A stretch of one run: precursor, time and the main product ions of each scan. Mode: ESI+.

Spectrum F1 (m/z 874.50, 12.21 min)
mz = 547.2313 782.2152 852.1273 853.4136 854.4179 855.2276 855.3675 855.4424 856.4341 857.4081 857.8208 858.4672 859.3514 860.4766 861.4305 861.5759 862.4759 865.3284 871.4149 872.5015
norm. int. = 0.239 0.226 0.256 1.000 0.517 0.300 0.291 0.312 0.301 0.365 0.248 0.270 0.248 0.270 0.346 0.259 0.421 0.431 0.532 0.239

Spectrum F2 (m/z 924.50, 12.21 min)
mz = 900.5743 901.4590 903.4623 904.3414 904.7473 905.7909 905.9506 906.7057 907.2363 908.7202 909.7753 910.0306 910.2746 911.4050 911.5479 912.3275 912.7061 913.1230 913.3876 913.4998 914.2191 918.1058 918.9893 919.4757 919.9605 921.4560 922.4917
norm. int. = 0.451 1.000 0.699 0.483 0.465 0.499 0.537 0.468 0.485 0.521 0.468 0.436 0.433 0.504 0.536 0.436 0.688 0.437 0.589 0.468 0.537 0.471 0.471 0.574 0.555 0.845 0.708

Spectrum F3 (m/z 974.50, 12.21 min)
mz = 951.7929 953.8005 953.9357 954.0908 954.3769 954.5267 954.6747 957.6733 958.4953 959.4946 959.9413 960.2284 961.0451 962.3932 962.5249 963.3610 965.5115 966.4131 968.0129 968.5765 969.2246 969.7084 970.2412 970.5958 971.1161 971.3750 971.7883
norm. int. = 0.598 0.841 0.508 0.731 0.752 0.552 0.706 0.530 0.665 0.842 0.708 0.555 0.661 0.665 0.803 0.491 0.799 0.756 0.556 0.711 0.620 1.000 0.490 0.576 0.489 0.490 0.578

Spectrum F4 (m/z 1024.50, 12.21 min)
mz = 966.9469 999.7654 1003.1160 1003.3811 1003.6292 1004.0612 1004.4694 1004.7255 1005.3661 1005.5428 1005.7047 1006.4323 1007.2618 1008.5897 1008.9605 1010.2135 1010.4843 1010.9479 1012.4733 1013.3275 1014.5013 1015.2925 1015.8234 1016.4706 1016.6377 1018.2518 1019.8024 1021.5703
norm. int. = 0.581 0.517 0.708 0.591 0.496 0.518 0.519 0.567 0.687 0.592 0.565 0.545 0.523 0.545 0.499 0.956 1.000 0.550 0.880 0.757 0.619 0.737 0.805 0.521 0.526 0.836 0.475 0.549

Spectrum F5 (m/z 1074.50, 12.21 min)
mz = 204.0871 274.0927 366.1365 657.2400 1052.5172 1053.4379 1053.8973 1054.6022 1054.9474 1055.4510 1056.8179 1059.3887 1060.2610 1061.4602 1061.9141 1063.5276 1068.3042 1068.9514 1069.5876 1069.9675 1070.0830 1070.3513 1070.4719 1071.0059 1072.5374
norm. int. = 0.579 1.000 0.726 0.798 0.498 0.589 0.340 0.403 0.340 0.327 0.513 0.357 0.421 0.515 0.375 0.405 0.327 0.497 0.485 0.374 0.404 0.422 0.406 0.591 0.311

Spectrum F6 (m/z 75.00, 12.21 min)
mz = 51.0250 53.0024 53.0394 55.0547 57.0343 59.0493 60.0504 60.0806 61.0419 67.0541 69.0453 70.0640 72.0448 73.0641
norm. int. = 0.080 0.285 0.075 0.041 0.106 1.000 0.146 0.079 0.210 0.091 0.147 0.093 0.071 0.064

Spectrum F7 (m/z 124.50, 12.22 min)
mz = 50.0140 51.0232 55.0533 58.0663 59.0501 59.0731 61.0284 65.0392 66.0439 72.0793 73.0653 77.0378 79.0544 91.0541 92.0501 93.0328 93.0625 104.0525 108.0787 109.0132 109.0729 112.8922 114.0903 117.0554 118.0865 119.0756 121.0290 122.0930
norm. int. = 0.092 0.071 0.113 0.628 0.341 0.184 0.071 0.302 0.099 0.143 0.176 0.174 0.163 0.116 0.102 0.088 0.183 0.077 0.071 0.095 0.079 0.073 0.138 0.115 1.000 0.132 0.117 0.185

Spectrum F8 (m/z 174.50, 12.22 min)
mz = 55.0541 65.0384 67.0541 73.0657 77.0386 79.0528 84.9579 88.0199 91.0539 93.0662 105.0690 107.0517 109.0958 115.0543 116.9810 117.0792 120.0772 133.0627 135.0448 139.1157 149.0227 150.0244 158.0934 162.1120 163.0398 163.1217 170.0923 171.1003
norm. int. = 0.382 0.341 0.303 0.264 0.539 0.321 0.342 0.280 0.412 0.457 0.443 0.373 0.300 0.286 0.265 0.411 0.339 0.449 0.633 0.314 1.000 0.428 0.375 0.340 0.355 0.421 0.348 0.363

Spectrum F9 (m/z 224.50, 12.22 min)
mz = 55.0531 67.0529 69.0686 77.0379 79.0531 81.0683 83.0837 93.0686 95.0839 97.0988 107.0836 121.0989 131.0832 149.0231 159.0648 163.1469 165.0529 173.0766 179.1415 180.1735 181.1579 185.1147 198.1832 205.1569 207.1567 208.1680 209.1131 209.1701
norm. int. = 0.187 0.113 0.114 0.107 0.107 0.158 0.177 0.113 0.146 0.123 0.145 0.152 0.134 0.262 0.112 0.365 0.105 0.097 0.119 0.631 0.342 0.209 0.195 0.353 0.097 1.000 0.142 0.252

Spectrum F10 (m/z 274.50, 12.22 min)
mz = 149.0232 150.0253 167.0717 205.0834 266.1746
norm. int. = 1.000 0.106 0.043 0.044 0.154

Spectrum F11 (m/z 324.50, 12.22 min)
mz = 85.0281 199.1204 212.0980 213.1047 227.1161 240.0916 241.0988 255.1156 255.1571 256.1167 269.1312 283.1078 284.1123 287.1403 297.1273 299.1395 314.2322 315.1343 315.2363 316.1366 317.1294
norm. int. = 0.306 0.043 0.097 0.048 0.174 0.068 0.195 0.426 0.130 0.098 0.068 0.465 0.088 0.093 0.121 0.063 1.000 0.490 0.190 0.138 0.042

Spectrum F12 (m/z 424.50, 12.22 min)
mz = 133.0948 158.0818 161.1340 173.1343 185.1313 201.1611 207.0345 209.1287 215.1795 217.1690 221.0855 319.2421 321.2552 337.2544 338.2598 339.2677 401.1098 402.2828 409.1952 410.1490 411.2017 411.2537 412.1758 412.2831 413.2805 414.2993 415.3000 416.3062
norm. int. = 0.047 0.061 0.057 0.050 0.056 0.064 0.047 0.044 0.061 0.046 0.048 0.089 0.091 0.075 0.057 0.120 0.140 0.056 0.070 0.080 0.079 0.060 0.073 0.309 0.130 1.000 0.279 0.078

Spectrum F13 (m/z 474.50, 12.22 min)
mz = 209.1135 244.1914 251.1275 269.1389 295.1019 341.0172 342.0139 343.0154 358.1527 359.1598 414.3013 429.0878 430.0935 430.2889 445.1172 446.1277 447.1143 452.2818 453.2171 454.2173 455.1558 457.1847 459.1938 462.1466 462.2716 463.1617 463.2635 470.2892
norm. int. = 0.524 0.256 0.957 0.321 0.199 0.706 0.255 0.192 0.447 1.000 0.216 0.350 0.226 0.190 0.484 0.214 0.199 0.333 0.436 0.231 0.205 0.377 0.262 0.207 0.332 0.197 0.203 0.303

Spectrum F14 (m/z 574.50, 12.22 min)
mz = 299.1435 355.2630 356.2993 357.2800 369.1700 374.3065 412.2867 414.2911 415.3040 430.2932 448.3127 449.3165 523.2350 546.2731 551.2526 553.2555 554.2525 555.3052 556.2567 559.1948 561.2970 562.3187 563.2940 567.2141 567.2963 568.2785 568.3456 569.2997
norm. int. = 0.427 0.529 0.502 0.769 0.333 0.411 0.891 0.374 0.384 0.411 0.614 0.431 0.388 0.384 1.000 0.409 0.329 0.397 0.363 0.400 0.629 0.343 0.779 0.391 0.415 0.438 0.346 0.495

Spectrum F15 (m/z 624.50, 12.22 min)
mz = 321.2578 339.2701 355.0722 385.1163 414.3027 415.3061 416.3080 432.3142 433.3158 450.3248 451.3286 472.3012 590.3293 591.3337 603.3127 605.3107 607.2826 608.3398 609.3488 610.1827 611.1781 612.1850 612.3787 616.3724
norm. int. = 0.042 0.098 0.079 0.060 1.000 0.378 0.058 0.625 0.237 0.401 0.137 0.055 0.138 0.048 0.047 0.053 0.094 0.173 0.079 0.158 0.084 0.057 0.046 0.061

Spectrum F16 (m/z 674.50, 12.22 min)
mz = 315.1192 488.2726 650.3264 651.3340 652.3252 653.3250 657.2293 662.2684 664.3112 665.3123 666.3074 667.3359 668.3345
norm. int. = 0.050 0.112 0.080 0.156 0.110 0.064 0.042 0.043 1.000 0.404 0.188 0.113 0.059

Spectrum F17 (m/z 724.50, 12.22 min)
mz = 229.1411 361.0591 369.1405 385.1159 499.1130 701.2059 702.2603 703.1967 704.2106 704.4433 705.2170 705.2844 708.1463 708.2838 709.1396 709.3180 710.1566 711.1620 711.3645 712.1584 713.1599 715.1800 717.2099 717.2670 717.3725 721.2012 721.3287 722.2198
norm. int. = 0.201 0.134 0.165 0.343 0.309 0.168 0.794 1.000 0.293 0.253 0.275 0.144 0.172 0.166 0.122 0.285 0.522 0.250 0.135 0.482 0.148 0.125 0.122 0.135 0.123 0.522 0.148 0.253

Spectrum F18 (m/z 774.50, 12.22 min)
mz = 414.3023 724.2529 731.6866 732.6887 751.3859 752.3843 753.3044 753.3885 753.4553 755.3784 757.3495 758.2255 759.2204 760.1940 760.4156 761.2108 762.2213 762.3987 764.1115 765.1213 765.3536 766.1342 766.3623 768.3643 769.3952 770.3870 771.3874 772.2953
norm. int. = 0.237 0.169 0.521 0.116 0.142 0.162 0.152 0.162 0.122 0.148 0.187 0.305 0.355 0.192 0.147 0.157 0.133 0.216 0.316 0.128 0.242 0.124 0.143 0.173 1.000 0.548 0.224 0.118

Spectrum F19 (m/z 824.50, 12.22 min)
mz = 414.2987 432.3137 451.3518 731.6742 777.6967 788.4157 802.3644 803.4198 804.2938 805.1469 805.4344 805.5302 806.4372 807.3485 807.4524 808.4276 809.3893 810.3899 811.3879 811.8000 812.4146 814.1575 815.3661 815.4545 816.2963 816.4553 819.2281 822.4553
norm. int. = 0.553 0.427 0.304 0.302 0.649 0.555 0.306 0.505 0.295 0.307 0.396 0.305 0.481 0.286 0.330 0.253 1.000 0.507 0.506 0.287 0.517 0.375 0.276 0.409 0.253 0.254 0.308 0.511

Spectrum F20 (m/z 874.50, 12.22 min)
mz = 852.1226 852.4008 853.2385 853.4155 853.8043 854.4263 855.3857 855.4650 856.2969 856.3973 856.5414 857.3787 857.4869 858.3599 859.2083 859.4825 860.1019 861.1641 861.2578 864.3126 865.3134 865.3893 870.4639 871.4521 872.1049 872.2279 872.3762 872.5337
norm. int. = 0.277 0.267 0.247 1.000 0.319 0.599 0.320 0.258 0.475 0.249 0.216 0.372 0.248 0.226 0.436 0.280 0.290 0.218 0.247 0.488 0.208 0.248 0.595 0.269 0.219 0.271 0.250 0.218

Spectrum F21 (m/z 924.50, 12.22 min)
mz = 861.2968 894.5443 903.5045 903.7201 905.3558 906.2900 906.4805 907.2986 907.4523 907.7328 907.9809 908.2911 908.7379 909.3994 910.1724 910.5547 910.7209 910.9891 911.5699 912.5637 912.8524 915.1429 918.0937 919.2356 920.5379 920.7721 922.3431 922.5255
norm. int. = 0.485 0.494 0.543 0.563 0.500 0.649 0.498 0.711 0.627 0.542 0.498 0.856 0.876 0.709 0.545 0.900 0.501 0.687 0.669 0.463 0.585 1.000 0.584 0.629 0.737 0.817 0.504 0.461

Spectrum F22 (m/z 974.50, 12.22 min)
mz = 951.3760 951.5149 952.1838 953.6599 953.7935 954.0873 954.2349 955.3146 956.4484 957.3250 957.9229 959.3875 959.6620 959.8057 959.9356 960.5064 961.1550 961.5040 964.0209 964.4961 965.5169 967.4381 968.5067 968.6853 969.4278 970.8167 971.4400 972.3896
norm. int. = 0.677 0.811 0.650 0.629 0.652 0.911 0.673 0.625 0.648 0.792 1.000 0.676 0.631 0.980 0.911 0.607 0.651 0.583 0.584 0.932 0.699 0.560 0.792 0.729 0.843 0.608 0.612 0.638

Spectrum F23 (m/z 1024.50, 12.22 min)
mz = 366.1361 992.5618 998.5923 1001.0287 1001.7421 1002.9124 1003.0081 1003.9828 1004.6078 1005.1266 1005.8178 1006.2628 1007.4909 1007.6599 1008.1953 1008.9961 1009.1584 1011.4187 1013.3807 1014.1113 1015.4351 1016.2090 1017.3867 1017.9497 1018.5633 1019.5701 1020.5233 1021.3535
norm. int. = 0.518 0.500 0.447 0.463 0.541 0.545 0.447 0.485 0.504 0.683 0.701 0.526 0.664 0.544 0.621 0.507 0.624 0.469 0.505 0.623 0.547 0.740 0.626 0.604 0.587 1.000 0.568 0.527

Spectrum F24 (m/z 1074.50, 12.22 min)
mz = 204.0892 274.0923 366.1416 657.2322 658.2310 1018.1286 1042.5255 1051.3542 1052.4382 1053.5510 1054.0577 1055.2662 1057.0741 1057.2401 1057.5251 1057.8868 1058.1047 1058.6080 1059.4780 1061.5709 1062.6041 1062.9108 1063.3910 1063.5784 1065.0383 1066.5336 1069.4574 1071.3470
norm. int. = 0.704 0.812 1.000 0.837 0.377 0.533 0.437 0.405 0.527 0.528 0.408 0.526 0.392 0.459 0.445 0.374 0.406 0.375 0.577 0.475 0.409 0.461 0.392 0.583 0.462 0.412 0.787 0.550

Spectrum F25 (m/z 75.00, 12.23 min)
mz = 53.0029 53.0380 55.0537 56.9624 57.0314 59.0493 60.0499 60.0805 61.0281 65.0383 68.0515 69.0442 72.0804
norm. int. = 0.180 0.074 0.053 0.043 0.061 1.000 0.063 0.096 0.193 0.070 0.054 0.347 0.074

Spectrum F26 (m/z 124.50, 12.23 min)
mz = 51.0209 57.0359 57.0662 58.0639 59.0476 59.0711 61.0277 65.0374 67.0515 69.0433 72.0780 73.0633 77.0377 78.0375 79.0543 80.0516 82.0638 84.0402 91.0544 93.0346 93.0552 108.0817 109.0788 114.0908 117.0635 118.0843 121.0240 122.0949
norm. int. = 0.102 0.082 0.059 0.629 0.293 0.193 0.100 0.195 0.112 0.061 0.071 0.218 0.121 0.074 0.113 0.066 0.097 0.108 0.108 0.071 0.099 0.087 0.112 0.105 0.108 1.000 0.060 0.109

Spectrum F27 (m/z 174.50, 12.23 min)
mz = 55.0545 67.0535 73.0642 81.0692 84.9606 91.0547 93.0719 105.0703 107.0485 112.8982 114.9609 117.0668 120.0805 128.0583 129.0678 131.0820 135.0450 135.1042 141.0588 149.0248 152.0635 159.0639 159.0846 162.1095 163.0369 165.0632 169.0917 170.0963
norm. int. = 0.462 0.558 0.480 0.410 0.377 0.559 0.439 0.451 0.439 0.483 0.357 0.507 0.582 0.426 0.687 0.708 0.864 0.421 0.340 1.000 0.335 0.554 0.401 0.771 0.640 0.347 0.373 0.612

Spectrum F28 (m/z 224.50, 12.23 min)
mz = 55.0534 69.0690 79.0538 81.0683 83.0847 93.0688 95.0839 107.0833 119.0829 121.0639 121.0999 149.0225 159.0657 163.1453 165.0521 167.1040 173.1307 179.1441 180.1750 181.0867 181.1574 185.1165 198.1836 205.1567 208.1689 209.1134 209.1717 213.1466
norm. int. = 0.163 0.139 0.104 0.140 0.128 0.144 0.164 0.089 0.085 0.108 0.159 0.261 0.157 0.291 0.107 0.101 0.099 0.081 0.541 0.099 0.232 0.110 0.180 0.360 1.000 0.095 0.257 0.083

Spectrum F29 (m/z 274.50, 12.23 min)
mz = 121.0294 149.0240 150.0277 167.0732 202.0435 205.0877 239.1299 244.0542 262.0668 263.1042 266.1734 267.1774
norm. int. = 0.042 1.000 0.129 0.106 0.058 0.080 0.046 0.111 0.053 0.043 0.173 0.066

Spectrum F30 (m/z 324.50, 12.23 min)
mz = 85.0290 144.1016 199.1218 212.0978 213.1006 227.1180 240.0921 241.0982 242.1059 255.1147 255.1585 256.1177 269.1306 283.1093 284.1113 287.1418 297.1278 299.1407 314.2351 315.1365 315.2410 316.1375 316.2378 317.1373
norm. int. = 0.351 0.044 0.046 0.078 0.046 0.188 0.083 0.202 0.043 0.418 0.120 0.097 0.082 0.452 0.105 0.094 0.114 0.055 1.000 0.564 0.209 0.103 0.040 0.051

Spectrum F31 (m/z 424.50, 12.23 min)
mz = 112.8933 133.0923 171.1248 185.1181 189.1632 213.1631 229.1501 251.1357 319.2389 320.2273 321.2567 337.2540 339.2624 401.1120 401.2202 402.2806 403.1088 409.1828 409.2289 410.2755 411.1785 412.2801 413.2821 414.2092 414.2969 415.3105 419.1815 420.1990
norm. int. = 0.078 0.115 0.090 0.115 0.084 0.076 0.090 0.083 0.104 0.079 0.139 0.089 0.230 0.163 0.147 0.124 0.075 0.112 0.075 0.078 0.087 0.400 0.107 0.091 1.000 0.336 0.096 0.116

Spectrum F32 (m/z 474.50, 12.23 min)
mz = 112.8934 147.0635 207.0317 209.1148 221.0829 226.1796 251.1276 331.1583 341.0175 342.0195 358.1516 359.1559 360.1582 369.1216 429.0872 430.0906 445.1161 446.1252 452.2738 453.2090 454.2330 455.1615 457.1801 458.1893 462.2666 463.2574 464.2822 468.2581
norm. int. = 0.190 0.356 0.196 0.623 0.221 0.281 0.621 0.191 0.729 0.214 0.497 1.000 0.259 0.285 0.473 0.202 0.586 0.309 0.261 0.290 0.213 0.234 0.565 0.192 0.242 0.302 0.193 0.300

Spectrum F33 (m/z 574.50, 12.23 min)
mz = 299.1427 355.2625 356.2930 357.2809 373.2711 374.2963 375.2961 412.2870 430.2971 448.3045 466.3146 546.2678 551.2592 552.2554 553.2516 554.2659 555.2642 556.2584 557.2528 559.1582 560.2850 563.2768 568.3495 569.2327 569.2925 570.3267 572.3215
norm. int. = 0.234 0.221 0.257 1.000 0.187 0.284 0.257 0.341 0.317 0.448 0.284 0.350 0.511 0.276 0.221 0.332 0.257 0.194 0.215 0.194 0.228 0.230 0.433 0.273 0.210 0.224 0.253

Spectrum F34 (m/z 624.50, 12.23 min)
mz = 321.2592 339.2718 355.0714 356.0687 385.1151 414.3015 415.3060 416.3080 432.3125 433.3139 450.3220 451.3256 472.3016 590.3328 591.3369 605.2882 606.3278 607.2899 608.3402 609.3393 610.1832 611.1848 612.1903 612.3770 616.3708
norm. int. = 0.042 0.092 0.091 0.045 0.042 1.000 0.411 0.068 0.705 0.286 0.424 0.148 0.073 0.157 0.048 0.060 0.048 0.070 0.186 0.068 0.129 0.063 0.052 0.051 0.055

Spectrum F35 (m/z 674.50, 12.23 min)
mz = 315.1255 488.2793 489.2846 650.3246 651.3334 652.3325 653.3311 661.2802 663.2647 664.3079 665.3129 666.3148 667.3192 668.3452 672.3148
norm. int. = 0.087 0.127 0.051 0.141 0.209 0.108 0.073 0.054 0.046 1.000 0.413 0.294 0.190 0.044 0.040

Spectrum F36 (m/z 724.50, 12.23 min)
mz = 229.1412 369.1453 385.1168 499.1078 692.1674 701.2256 701.3663 702.2598 703.2080 703.2791 704.2119 704.2866 704.4377 705.2515 707.2948 708.2930 709.2860 710.1565 711.1651 711.3575 712.1636 713.1677 713.3210 715.3097 717.2155 719.2325 721.2135 722.2149
norm. int. = 0.196 0.292 0.464 0.350 0.249 0.205 0.242 0.949 1.000 0.238 0.432 0.172 0.415 0.281 0.151 0.210 0.236 0.599 0.426 0.198 0.505 0.232 0.152 0.181 0.157 0.169 0.701 0.272

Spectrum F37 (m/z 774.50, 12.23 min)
mz = 414.3022 432.3131 708.2873 724.2432 725.2432 731.6890 746.1021 751.1352 751.3047 751.8588 753.4281 754.4100 757.3570 758.1421 758.2203 759.2290 760.2104 761.4387 762.2158 763.3807 764.1172 765.1187 765.3752 766.1194 769.3953 770.4222 771.4200 772.3036
norm. int. = 0.140 0.152 0.146 0.153 0.170 0.511 0.182 0.156 0.232 0.162 0.173 0.151 0.168 0.146 0.282 0.292 0.190 0.140 0.152 0.179 0.392 0.304 0.278 0.304 1.000 0.393 0.272 0.191

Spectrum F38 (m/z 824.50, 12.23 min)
mz = 414.3018 432.3084 688.3002 740.2064 777.7028 788.4119 801.1741 802.4246 803.2932 804.3100 804.4567 805.4263 806.4320 807.3397 808.1331 808.3439 808.9947 809.3698 810.3929 811.2584 811.4108 813.4029 816.1810 816.3306 817.3938 818.4735 821.4846
norm. int. = 0.435 0.428 0.265 0.273 0.703 0.686 0.482 0.297 0.539 0.395 0.274 0.285 0.297 0.274 0.373 0.296 0.296 0.562 1.000 0.340 0.750 0.530 0.276 0.333 0.387 0.310 0.266

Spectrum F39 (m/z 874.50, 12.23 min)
mz = 159.0891 774.4377 824.1685 849.4266 852.7573 852.9934 853.4157 853.5916 853.8486 854.3253 854.4489 855.4232 855.7291 856.2562 856.4958 858.3007 859.4245 860.4025 861.2268 863.4714 864.3055 866.3459 866.4971 868.4296 871.2159 871.3329 871.4245 872.4175
norm. int. = 0.213 0.238 0.247 0.269 0.521 0.269 1.000 0.444 0.232 0.339 0.300 0.272 0.232 0.232 0.224 0.233 0.232 0.339 0.214 0.214 0.448 0.252 0.312 0.538 0.215 0.235 0.431 0.226

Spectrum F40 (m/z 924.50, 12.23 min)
mz = 870.4390 901.4423 903.2665 903.8862 905.2755 907.0988 907.2379 907.4929 907.8836 908.5377 910.0060 910.1101 911.4407 912.4659 913.3421 915.4332 915.8025 915.9793 918.3881 918.4560 920.0935 920.2141 920.5419 921.0622 921.2178 921.5430 921.9951 922.6530
norm. int. = 0.458 0.400 0.634 0.387 0.730 0.374 0.374 0.466 0.481 0.623 0.371 0.372 0.576 0.374 0.467 1.000 0.497 0.391 0.435 0.469 0.407 0.424 0.502 0.359 0.376 0.941 0.362 0.360

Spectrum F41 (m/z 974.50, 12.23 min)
mz = 952.1810 953.5138 953.8134 953.9459 954.0944 954.2117 954.3785 957.3983 957.4872 957.9698 958.0799 959.4552 959.8056 959.9543 960.5201 962.7948 963.3845 964.8307 967.8159 968.4169 968.6498 969.4803 969.8458 970.5547 971.4252 971.5743 972.2045
norm. int. = 0.910 0.953 0.826 0.739 0.719 0.716 0.715 0.542 0.719 0.632 0.567 0.477 0.698 0.633 0.653 0.501 0.739 0.606 1.000 0.501 0.827 0.525 0.655 0.808 0.658 0.505 0.788

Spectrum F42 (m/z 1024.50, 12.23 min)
mz = 366.1405 657.2321 1001.5405 1001.9227 1002.2521 1004.8605 1006.6167 1007.0870 1007.7221 1008.1059 1008.2780 1009.0375 1009.2538 1009.5099 1010.3792 1012.2211 1012.4350 1013.2346 1013.4752 1014.9835 1015.3396 1015.5843 1018.4262 1019.4149 1020.4173 1021.5696 1021.8595 1022.0868
norm. int. = 0.726 0.688 0.998 0.597 0.975 0.698 0.921 0.800 0.550 0.924 0.603 0.774 0.650 0.828 0.654 0.575 0.549 0.549 0.548 0.580 0.604 1.000 0.856 0.650 0.550 0.732 0.678 0.629

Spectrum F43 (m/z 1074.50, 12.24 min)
mz = 204.0867 274.0912 292.1004 366.1397 367.1400 657.2421 1030.8000 1052.3164 1052.6067 1052.8195 1053.5217 1054.3772 1056.2020 1056.4691 1058.0068 1059.5872 1060.0583 1060.2986 1061.6567 1061.8514 1062.3896 1062.5668 1063.3768 1064.0789 1064.5435 1065.1310 1066.2086 1072.8590
norm. int. = 0.527 0.974 0.526 1.000 0.416 0.673 0.418 0.701 0.621 0.443 0.426 0.392 0.489 0.708 0.425 0.522 0.377 0.393 0.394 0.427 0.477 0.395 0.424 0.392 0.707 0.457 0.594 0.560

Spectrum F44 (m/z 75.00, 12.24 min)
mz = 53.0021 53.0401 56.0484 58.0649 59.0494 60.0504 60.0813 61.0371 67.0542 68.0524 69.0444 70.0672
norm. int. = 0.178 0.064 0.043 0.049 1.000 0.068 0.063 0.147 0.046 0.052 0.130 0.042

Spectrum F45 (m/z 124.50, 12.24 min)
mz = 57.0734 58.0639 59.0481 59.0708 60.0437 65.0373 67.0544 72.0768 73.0647 77.0384 79.0542 80.0457 81.0646 83.0873 84.0797 84.9574 100.0758 106.0623 107.0678 108.0807 109.0627 110.0589 111.0828 114.0899 117.0699 118.0837 121.0290 122.0947
norm. int. = 0.053 0.439 0.227 0.158 0.061 0.165 0.057 0.122 0.171 0.057 0.066 0.054 0.050 0.064 0.059 0.116 0.129 0.067 0.076 0.082 0.106 0.048 0.093 0.139 0.077 1.000 0.107 0.139

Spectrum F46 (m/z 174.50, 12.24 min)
mz = 59.0480 77.0397 79.0521 81.0663 84.9580 91.0540 93.0674 107.0740 115.0547 120.0816 121.0641 129.0671 130.0675 131.0836 133.0673 135.0446 135.0881 142.9888 149.0231 157.0955 158.0961 159.0792 162.1119 163.0394 163.1201 165.1299 170.0970 171.1505
norm. int. = 0.368 0.325 0.398 0.343 0.482 0.375 0.461 0.282 0.280 0.418 0.359 0.285 0.311 0.323 0.679 0.648 0.406 0.313 0.653 0.381 0.384 0.497 1.000 0.726 0.431 0.333 0.397 0.426

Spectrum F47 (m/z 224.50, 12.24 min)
mz = 55.0550 81.0698 95.0863 107.0859 121.0639 131.0867 149.0238 159.0681 161.0987 163.1495 165.0556 170.1187 173.1344 179.1109 180.1749 181.1596 185.1191 186.0984 197.1553 198.1860 205.1602 207.1756 208.1701 209.1210 209.1681 214.1816 219.1764 220.1821
norm. int. = 0.126 0.133 0.160 0.094 0.102 0.103 0.330 0.138 0.102 0.281 0.101 0.110 0.116 0.099 0.530 0.262 0.176 0.098 0.140 0.194 0.398 0.097 1.000 0.131 0.361 0.135 0.142 0.187

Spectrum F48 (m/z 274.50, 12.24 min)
mz = 149.0238 150.0260 167.0724 202.0444 205.0855 244.0533 246.0518 252.1483 257.1798 262.0629 263.0887 264.0615 266.1746 267.1725 270.2787
norm. int. = 1.000 0.107 0.169 0.081 0.122 0.183 0.060 0.045 0.043 0.191 0.061 0.057 0.237 0.067 0.062

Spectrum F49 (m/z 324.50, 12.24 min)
mz = 85.0281 212.0972 213.1027 227.1173 228.1156 240.0882 241.0974 242.1011 255.1134 255.1575 256.1152 269.1285 283.1074 284.1093 287.1374 297.1220 299.1407 314.2323 315.1349 315.2380 316.1335 316.2371
norm. int. = 0.325 0.067 0.045 0.200 0.053 0.071 0.172 0.041 0.360 0.159 0.073 0.103 0.367 0.097 0.135 0.141 0.044 1.000 0.436 0.195 0.102 0.050

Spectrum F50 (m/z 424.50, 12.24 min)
mz = 133.0959 158.0781 159.1183 173.1318 175.1474 177.1250 185.1278 189.1623 207.0370 215.1793 227.1833 229.1543 320.2276 321.2568 337.2523 339.2639 340.2739 383.2018 401.1159 408.2101 408.2769 412.2811 413.1246 413.2823 414.2983 415.1641 415.2992 421.1539
norm. int. = 0.058 0.087 0.077 0.062 0.067 0.062 0.067 0.082 0.059 0.062 0.081 0.059 0.066 0.092 0.063 0.170 0.070 0.078 0.060 0.067 0.071 0.273 0.127 0.091 1.000 0.128 0.403 0.089

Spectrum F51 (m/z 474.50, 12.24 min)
mz = 207.0343 209.1169 251.1261 252.1301 269.1375 331.1690 341.0192 342.0210 358.1548 359.1606 369.1253 414.3016 429.0916 430.0889 445.1187 446.1219 452.2771 453.2157 455.2153 457.1846 459.1831 460.2474 462.1816 463.2608 464.2707 467.2339 468.2546 470.2776
norm. int. = 0.284 0.471 0.760 0.335 0.254 0.211 0.879 0.365 0.443 1.000 0.280 0.251 0.489 0.209 0.743 0.326 0.229 0.239 0.215 0.649 0.260 0.274 0.510 0.377 0.304 0.232 0.223 0.253

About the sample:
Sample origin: Homo sapiens
MS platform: TripleTOF 5600+
Method: SWATH positive mode
Clinical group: NASH with hepatocellular carcinoma
Material: serum
Dataset: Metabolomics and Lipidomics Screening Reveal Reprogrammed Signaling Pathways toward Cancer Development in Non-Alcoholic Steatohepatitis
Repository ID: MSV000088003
